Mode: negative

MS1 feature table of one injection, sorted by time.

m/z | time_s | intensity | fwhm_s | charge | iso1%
128.933 | 4 | 5.1e0 | 3 | - | -
152.905 | 4 | 8.1e0 | 4 | - | -
263.870 | 5 | 1.1e1 | 4 | - | -
197.891 | 5 | 4.1e0 | 4 | - | -
142.899 | 5 | 3.0e0 | 3 | - | -
103.923 | 5 | 1.8e1 | 4 | - | -
207.915 | 5 | 3.0e0 | 4 | - | -
235.930 | 6 | 8.0e0 | 2 | - | -
294.829 | 6 | 4.1e0 | 5 | - | -
467.789 | 6 | 4.1e0 | 5 | - | -
138.014 | 7 | 3.0e0 | 4 | - | -
145.932 | 9 | 9.1e0 | 6 | - | -
178.983 | 9 | 8.7e0 | 4 | - | -
129.882 | 9 | 3.0e0 | 5 | - | -
100.930 | 10 | 7.1e0 | 3 | - | -
182.898 | 10 | 3.0e0 | 6 | - | -
181.907 | 11 | 3.6e0 | 3 | - | -
103.949 | 12 | 4.1e0 | 5 | - | -
609.683 | 12 | 2.0e0 | 4 | - | -
145.927 | 12 | 1.2e1 | 9 | - | -
159.896 | 12 | 6.1e0 | 2 | - | -
388.819 | 12 | 4.1e0 | 3 | - | -
114.943 | 13 | 5.1e0 | 2 | - | -
162.888 | 13 | 1.1e1 | 6 | - | -
134.989 | 14 | 1.1e1 | 7 | - | -
135.905 | 14 | 3.0e0 | 6 | - | -
190.926 | 14 | 1.8e1 | 5 | - | -
174.872 | 15 | 8.5e0 | 4 | - | -
656.669 | 16 | 3.0e0 | 2 | - | -
101.936 | 16 | 6.1e0 | 6 | - | -
420.798 | 16 | 4.1e0 | 5 | - | -
101.953 | 16 | 3.0e0 | 5 | - | -
103.916 | 18 | 1.2e1 | 6 | - | -
221.845 | 19 | 3.0e0 | 4 | - | -
115.923 | 20 | 9.1e0 | 5 | - | -
162.983 | 20 | 1.3e1 | 12 | - | -
163.899 | 21 | 3.0e0 | 4 | - | -
152.898 | 21 | 3.0e0 | 5 | - | -
140.900 | 21 | 2.0e0 | 4 | - | -
173.869 | 22 | 1.2e1 | 5 | - | -
307.849 | 22 | 7.1e0 | 6 | - | -
235.924 | 23 | 8.1e0 | 5 | - | -
118.996 | 23 | 6.1e0 | 5 | - | -
136.914 | 23 | 4.1e0 | 5 | - | -
171.872 | 23 | 5.1e0 | 4 | - | -
159.892 | 23 | 5.1e0 | 3 | - | -
180.901 | 24 | 6.1e0 | 5 | - | -
217.862 | 24 | 9.1e0 | 5 | - | -
217.858 | 25 | 1.2e1 | 8 | - | -
235.929 | 25 | 8.1e0 | 4 | - | -
134.867 | 25 | 5.1e0 | 6 | - | -
104.926 | 25 | 3.0e0 | 4 | - | -
380.792 | 25 | 3.0e0 | 4 | - | -
429.807 | 25 | 3.0e0 | 6 | - | -
178.977 | 26 | 8.8e0 | 5 | - | -
218.868 | 27 | 1.3e1 | 7 | - | -
326.808 | 27 | 2.0e0 | 5 | - | -
173.874 | 28 | 1.4e1 | 8 | - | -
105.931 | 28 | 3.0e0 | 4 | - | -
164.898 | 28 | 5.1e0 | 4 | - | -
134.988 | 29 | 1.0e1 | 7 | - | -
116.927 | 30 | 3.9e1 | 36 | - | -
178.983 | 30 | 8.1e0 | 5 | - | -
171.873 | 30 | 2.0e0 | 4 | - | -
116.929 | 31 | 3.7e1 | 6 | - | -
101.938 | 31 | 5.1e0 | 4 | - | -
151.922 | 31 | 4.1e0 | 3 | - | -
541.714 | 32 | 3.0e0 | 3 | - | -
183.015 | 32 | 1.7e1 | 6 | - | -
118.991 | 32 | 1.0e1 | 7 | - | -
145.936 | 32 | 7.1e0 | 5 | - | -
100.938 | 32 | 7.1e0 | 4 | - | -
145.928 | 33 | 1.0e1 | 5 | - | -
138.010 | 33 | 5.1e0 | 4 | - | -
263.874 | 34 | 7.1e0 | 7 | - | -
101.948 | 34 | 5.1e0 | 6 | - | -
159.893 | 35 | 7.1e0 | 2 | - | -
206.974 | 36 | 1.9e1 | 6 | - | -
115.921 | 36 | 1.0e1 | 6 | - | -
263.864 | 38 | 8.1e0 | 7 | - | -
673.605 | 38 | 4.1e0 | 5 | - | -
173.870 | 38 | 1.6e1 | 6 | - | -
104.927 | 39 | 5.1e0 | 6 | - | -
102.950 | 39 | 2.8e1 | 6 | - | -
217.862 | 39 | 1.2e1 | 5 | - | -
103.926 | 39 | 1.1e1 | 5 | - | -
178.975 | 39 | 7.1e0 | 6 | - | -
118.994 | 39 | 7.1e0 | 4 | - | -
147.884 | 41 | 3.0e0 | 4 | - | -
387.942 | 43 | 4.1e1 | 3 | - | -
116.985 | 43 | 3.7e1 | 3 | - | -
630.874 | 43 | 3.2e1 | 2 | - | -
275.960 | 43 | 2.1e1 | 4 | - | -
304.913 | 44 | 3.8e1 | 5 | - | -
115.989 | 44 | 3.5e1 | 4 | - | -
146.959 | 44 | 3.2e1 | 3 | - | -
228.967 | 44 | 1.6e1 | 4 | - | -
134.988 | 45 | 1.5e1 | 3 | - | -
370.822 | 52 | 4.2e1 | 3 | - | -
154.001 | 52 | 2.3e1 | 4 | - | -
